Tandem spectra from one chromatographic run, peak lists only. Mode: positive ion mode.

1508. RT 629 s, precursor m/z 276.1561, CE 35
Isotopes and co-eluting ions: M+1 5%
83.9682:3 129.0214:22 130.0564:1 147.0503:3 147.9189:2 157.1472:2 175.0820:4 214.2350:2 217.1429:2 222.1920:1 232.1144:9 240.0902:10 241.1439:6 258.1172:100 259.1296:46 267.1624:2

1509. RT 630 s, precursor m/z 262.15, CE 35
83.9697:2 111.9623:3 115.0107:4 129.0707:12 130.0631:11 140.0313:4 146.9476:5 157.0008:15 158.0846:13 172.8783:1 175.1441:16 182.0486:1 184.2048:2 185.0107:3 197.9641:2 199.0571:1 202.0699:7 203.1443:12 209.2408:2 210.1326:1 215.1940:1 226.0737:9 227.1013:23 228.1792:3 232.1301:15 244.1620:100 245.1429:98

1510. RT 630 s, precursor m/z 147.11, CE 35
84.0636:1 129.2034:15 130.0030:100

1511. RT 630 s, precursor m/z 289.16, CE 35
147.0591:2 156.9639:2 175.1927:3 253.2698:1 254.1328:3 255.1082:3 272.1777:100 280.0610:4

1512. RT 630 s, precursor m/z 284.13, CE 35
109.9940:2 130.0521:5 137.9409:2 147.0052:23 156.0490:3 209.0073:2 248.1019:22 249.1219:46 266.1505:100 267.1038:40 272.1848:3 275.2580:2

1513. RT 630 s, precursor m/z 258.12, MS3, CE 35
83.9135:3 100.9950:1 111.8795:2 128.9789:28 130.0505:2 146.9228:1 157.0086:2 195.0942:2 196.9259:2 199.0867:2 213.0535:4 214.1423:9 222.1545:50 223.1385:1 240.1503:100 241.1587:25

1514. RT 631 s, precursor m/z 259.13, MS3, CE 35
83.9135:33 84.9355:2 111.1245:4 111.9604:13 115.0197:2 128.9491:5 129.9623:14 139.0211:1 140.0093:6 158.0788:33 171.1367:2 172.1154:2 196.1733:2 199.5967:3 213.3972:4 214.2025:7 215.2006:16 216.1661:15 223.1379:39 224.1098:5 225.0609:1 241.1046:100 242.1553:35

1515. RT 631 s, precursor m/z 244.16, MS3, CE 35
84.9065:1 111.8985:11 114.6224:3 128.9154:1 138.8882:2 141.1034:7 155.0312:2 157.3041:5 165.1191:3 166.2879:3 169.2141:1 182.1061:2 183.2867:10 184.1209:8 185.1538:43 198.9999:2 200.1870:5 201.1352:1 207.9591:2 209.0725:6 210.1368:3 214.2577:9 226.0886:26 227.1735:100

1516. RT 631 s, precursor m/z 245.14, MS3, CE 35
83.8805:2 84.9250:2 100.0161:4 111.9461:13 114.9667:32 116.0918:5 130.0306:42 130.9796:3 138.9547:4 140.0531:17 141.1581:1 147.0502:19 158.0667:87 172.1415:7 173.9855:10 182.1310:3 183.1468:5 184.1000:5 185.0360:3 198.0907:8 199.2377:14 202.0245:76 209.2110:10 210.0486:9 211.0811:2 215.0788:5 227.1102:100 228.1415:67

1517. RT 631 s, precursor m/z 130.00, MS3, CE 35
83.9058:100

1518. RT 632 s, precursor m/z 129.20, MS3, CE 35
83.9807:100 101.0085:17 111.0201:4 112.1603:2

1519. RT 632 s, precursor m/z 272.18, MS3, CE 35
152.0316:4 156.9727:1 158.0599:2 174.9894:2 193.9654:11 194.9655:7 211.4687:2 212.2338:23 213.1587:70 230.0168:5 237.0809:3 238.0706:5 254.2608:5 255.1225:100

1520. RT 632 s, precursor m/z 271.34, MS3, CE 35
152.2002:1 158.1877:1 166.0967:2 194.1168:14 195.0861:12 208.9583:2 212.1024:19 213.0610:67 219.9544:3 227.1042:2 228.1600:1 230.1281:5 237.0207:8 238.2375:2 253.2648:6 254.2075:17 255.1125:100 262.1251:2

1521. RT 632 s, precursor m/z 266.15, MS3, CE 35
109.9901:2 248.1254:95 249.1479:100

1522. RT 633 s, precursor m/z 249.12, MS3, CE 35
110.1032:1 166.0288:1 176.0964:2 203.0361:1 204.0141:9 221.1074:100 231.0226:3

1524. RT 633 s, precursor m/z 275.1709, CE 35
83.9378:2 129.0928:22 130.0340:2 140.0486:1 144.0724:1 147.1018:3 157.0887:2 158.0373:1 175.0886:4 214.2611:2 215.1763:2 217.1910:2 222.2340:1 232.1129:14 240.1335:10 241.1112:4 258.1134:100 259.1681:45

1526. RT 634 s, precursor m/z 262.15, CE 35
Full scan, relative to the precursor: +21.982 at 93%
111.9459:2 115.0464:4 116.0636:1 128.9940:9 129.9610:8 139.9377:4 147.0419:5 157.0578:15 158.0811:11 175.0467:18 185.1072:3 198.0458:1 202.1144:7 203.1075:12 209.1110:2 210.0485:3 226.0431:9 227.1610:20 228.2157:3 232.1933:14 244.1311:91 245.1054:100 255.8010:3

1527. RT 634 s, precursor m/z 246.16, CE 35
111.9660:2 114.0758:6 114.9135:2 116.0819:1 129.1602:1 140.0281:3 157.1300:12 158.0055:10 169.0257:1 175.1160:26 186.0992:12 187.0353:16 211.1144:14 212.1030:5 228.1470:26 229.1790:100 237.0266:13

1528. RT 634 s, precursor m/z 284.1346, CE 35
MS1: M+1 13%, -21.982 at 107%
109.9266:1 130.0089:5 137.9242:2 147.0159:21 156.0777:4 209.0986:2 248.0464:22 249.1854:42 266.0895:100 267.1553:37

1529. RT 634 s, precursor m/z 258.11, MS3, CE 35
83.9262:2 129.0970:32 130.1054:1 146.9533:1 157.1437:2 195.1312:6 199.0634:4 213.1790:2 214.2519:9 222.1168:58 223.9150:1 240.1424:100 241.2121:22

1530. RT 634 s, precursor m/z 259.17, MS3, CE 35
83.9709:29 84.9149:1 95.3646:2 99.9820:3 100.8211:1 102.0621:2 112.1738:5 115.0129:3 129.0779:8 130.0819:12 139.8900:2 144.0262:2 147.9865:2 157.9407:38 170.9853:1 198.1999:6 205.4348:8 206.2731:2 213.0685:3 214.1068:2 215.0813:23 216.1609:12 223.1752:25 223.9597:2 225.2943:4 231.1083:4 241.1351:100 242.1838:27

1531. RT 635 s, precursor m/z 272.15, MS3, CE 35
152.0027:2 158.0879:3 169.1087:1 194.0500:14 195.0957:7 200.0719:1 212.0979:24 213.0680:72 229.0555:1 230.1475:5 237.0756:5 238.1611:5 254.2038:4 255.1124:100

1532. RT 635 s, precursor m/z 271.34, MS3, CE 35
152.0639:3 158.2010:1 175.0052:1 182.8437:1 194.0222:12 195.1140:10 211.2290:6 212.1065:25 213.0950:81 220.3423:1 229.2152:2 230.1149:5 236.1404:2 237.0393:8 238.0362:5 254.3272:13 255.1119:100

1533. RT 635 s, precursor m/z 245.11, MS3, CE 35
57.7926:1 83.8983:5 101.3519:2 111.9884:12 115.0114:34 116.0781:4 129.0120:5 130.0061:32 140.0975:14 140.9654:2 147.1571:8 154.0250:2 157.4211:9 158.1789:83 174.1118:3 184.1727:6 185.2088:4 186.1358:6 197.9926:5 199.1730:18 200.0622:2 202.1145:83 203.2258:2 210.1570:5 211.1184:5 215.1715:7 227.1236:100 228.1587:52

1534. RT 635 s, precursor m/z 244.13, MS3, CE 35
96.8850:2 111.8986:9 115.0914:6 123.1699:2 129.0693:4 130.3132:1 137.8989:1 140.1295:9 141.0984:11 155.2020:1 157.0260:6 158.1102:4 166.0603:3 175.1665:1 182.2503:5 183.1492:19 184.0539:15 185.0936:37 192.4584:1 197.0128:1 199.0212:2 200.1506:4 201.9681:4 208.1089:2 210.0012:6 214.1222:6 226.1036:29 227.1380:100

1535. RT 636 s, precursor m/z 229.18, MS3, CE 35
96.9753:4 112.0031:8 114.0457:9 115.3116:2 139.9788:4 158.0966:20 166.2677:2 168.9639:5 170.0925:1 183.1502:8 184.0505:1 186.1196:100 187.1029:2 194.1493:1 212.0928:49

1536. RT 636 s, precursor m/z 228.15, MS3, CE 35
70.4434:3 167.9024:15 169.1125:45 183.2064:2 186.2245:5 194.2289:2 200.3281:3 211.1562:100 212.1389:5 214.4379:4 219.6920:3

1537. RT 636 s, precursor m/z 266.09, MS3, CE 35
137.9946:1 248.1490:100 249.1815:93

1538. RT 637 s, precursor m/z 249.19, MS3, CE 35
109.9755:2 165.9787:2 176.1982:2 203.1789:3 204.0894:8 205.1149:2 221.0519:100 231.2153:1

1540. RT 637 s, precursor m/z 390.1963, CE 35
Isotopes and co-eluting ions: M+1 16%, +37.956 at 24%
126.9473:3 128.0004:4 128.9934:2 155.0910:2 172.0354:20 173.0832:11 190.1238:32 226.1277:3 227.0335:2 243.1855:1 244.1882:6 256.1988:9 261.1570:1 262.1781:4 285.1943:4 301.2274:9 310.2224:1 311.2192:2 319.2571:42 328.1746:11 329.2105:5 336.2431:1 337.1966:4 354.3040:10 355.1919:27 356.2203:2 372.1938:100 373.2492:24

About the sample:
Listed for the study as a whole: food metagenome, blank sample
Instrument: LTQ-FT (Thermo Fisher Scientific)
This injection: organism: food metagenome; food: Natto
Title: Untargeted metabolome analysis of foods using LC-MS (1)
